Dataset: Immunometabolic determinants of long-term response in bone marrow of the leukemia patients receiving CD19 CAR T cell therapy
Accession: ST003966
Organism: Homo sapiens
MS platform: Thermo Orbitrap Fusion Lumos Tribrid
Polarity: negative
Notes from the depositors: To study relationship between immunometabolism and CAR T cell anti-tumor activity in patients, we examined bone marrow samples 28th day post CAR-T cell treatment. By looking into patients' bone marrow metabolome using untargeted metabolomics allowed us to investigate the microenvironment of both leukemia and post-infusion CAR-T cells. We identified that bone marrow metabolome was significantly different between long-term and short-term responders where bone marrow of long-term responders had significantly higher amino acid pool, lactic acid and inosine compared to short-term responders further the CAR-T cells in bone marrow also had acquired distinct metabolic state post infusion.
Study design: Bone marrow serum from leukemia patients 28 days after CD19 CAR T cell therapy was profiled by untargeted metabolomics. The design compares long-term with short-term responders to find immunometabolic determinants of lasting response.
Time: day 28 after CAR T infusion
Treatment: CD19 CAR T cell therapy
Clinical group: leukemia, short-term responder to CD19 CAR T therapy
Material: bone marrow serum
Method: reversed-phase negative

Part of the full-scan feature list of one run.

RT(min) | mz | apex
1.32 | 1025.0521 | 1.8e5
1.33 | 173.0092 | 4.2e5
1.33 | 255.8222 | 2.7e5
1.33 | 366.9847 | 2.7e5
1.33 | 257.8192 | 2.5e5
1.33 | 687.0716 | 2.0e5
1.33 | 687.0013 | 1.9e5
1.34 | 115.0037 | 3.9e5
1.34 | 411.9828 | 3.8e5
1.34 | 1016.0572 | 2.6e5
1.35 | 626.0961 | 1.0e6
1.35 | 389.0507 | 6.5e5
1.35 | 443.9205 | 4.4e5
1.35 | 678.0077 | 3.5e5
1.35 | 724.9738 | 2.3e5
1.35 | 335.0121 | 2.1e5
1.36 | 719.9951 | 1.1e6
1.36 | 291.0681 | 1.0e6
1.36 | 698.0127 | 5.0e5
1.36 | 368.9844 | 3.5e5
1.36 | 291.1081 | 3.4e5
1.36 | 329.0302 | 3.3e5
1.36 | 569.0854 | 3.1e5
1.36 | 985.0805 | 2.4e5
1.36 | 307.0257 | 2.2e5
1.36 | 827.1133 | 1.9e5
1.36 | 748.9977 | 1.9e5
1.36 | 719.0008 | 1.9e5
1.36 | 334.0127 | 1.8e5
1.36 | 227.9839 | 1.8e5
1.36 | 409.9734 | 1.8e5
1.36 | 520.0854 | 1.8e5
1.37 | 233.0780 | 8.1e5
1.37 | 112.0404 | 7.1e5
1.37 | 117.9287 | 6.8e5
1.37 | 115.9207 | 6.1e5
1.37 | 416.1397 | 5.4e5
1.37 | 195.0448 | 4.7e5
1.37 | 132.9235 | 2.6e5
1.37 | 451.9413 | 2.2e5
1.37 | 178.2982 | 2.1e5
1.37 | 209.0302 | 2.1e5
1.37 | 408.9755 | 2.1e5
1.37 | 163.0248 | 1.9e5
1.37 | 526.0258 | 1.9e5
1.38 | 124.1219 | 7.5e5
1.38 | 459.1337 | 6.5e5
1.38 | 458.1341 | 6.1e5
1.38 | 442.9802 | 5.1e5
1.38 | 518.0879 | 4.7e5
1.38 | 379.0101 | 3.9e5
1.38 | 100.9336 | 3.7e5
1.38 | 367.9975 | 3.6e5
1.38 | 207.0444 | 3.5e5
1.38 | 710.0055 | 3.3e5
1.38 | 190.0180 | 3.2e5
1.38 | 709.0055 | 3.1e5
1.38 | 750.9926 | 2.9e5
1.38 | 540.0691 | 2.2e5
1.38 | 692.0109 | 2.0e5
1.38 | 163.0612 | 2.0e5
1.38 | 178.2953 | 1.9e5
1.38 | 796.1365 | 1.8e5
1.38 | 772.9750 | 1.8e5
1.39 | 711.0011 | 1.3e6
1.39 | 452.0794 | 1.2e6
1.39 | 372.9972 | 7.7e5
1.39 | 373.9964 | 7.5e5
1.39 | 688.0228 | 6.0e5
1.39 | 687.0235 | 5.1e5
1.39 | 432.9675 | 3.7e5
1.39 | 380.0094 | 3.5e5
1.39 | 284.9635 | 3.4e5
1.39 | 265.0308 | 3.4e5
1.39 | 118.9269 | 1.9e5
1.39 | 278.0599 | 1.8e5
1.39 | 567.0277 | 1.8e5
1.40 | 114.9341 | 2.8e5
1.40 | 144.0303 | 2.2e5
1.40 | 126.0197 | 2.1e5
1.41 | 157.9010 | 5.8e5
1.41 | 285.9894 | 4.4e5
1.41 | 474.9181 | 4.1e5
1.41 | 673.2313 | 4.0e5
1.41 | 144.9674 | 3.9e5
1.41 | 286.9606 | 2.8e5
1.41 | 154.9962 | 1.8e5
1.42 | 726.9957 | 7.5e5
1.42 | 176.8749 | 5.1e5
1.42 | 155.8657 | 4.2e5
1.42 | 183.8484 | 3.6e5
1.42 | 704.0175 | 3.2e5
1.42 | 217.0830 | 3.2e5
1.42 | 185.8454 | 2.3e5
1.42 | 725.9997 | 2.0e5
1.43 | 766.9880 | 2.9e5
1.43 | 703.0185 | 2.6e5
1.43 | 230.8430 | 2.0e5
1.44 | 153.0306 | 1.1e6
1.44 | 448.9465 | 8.1e5
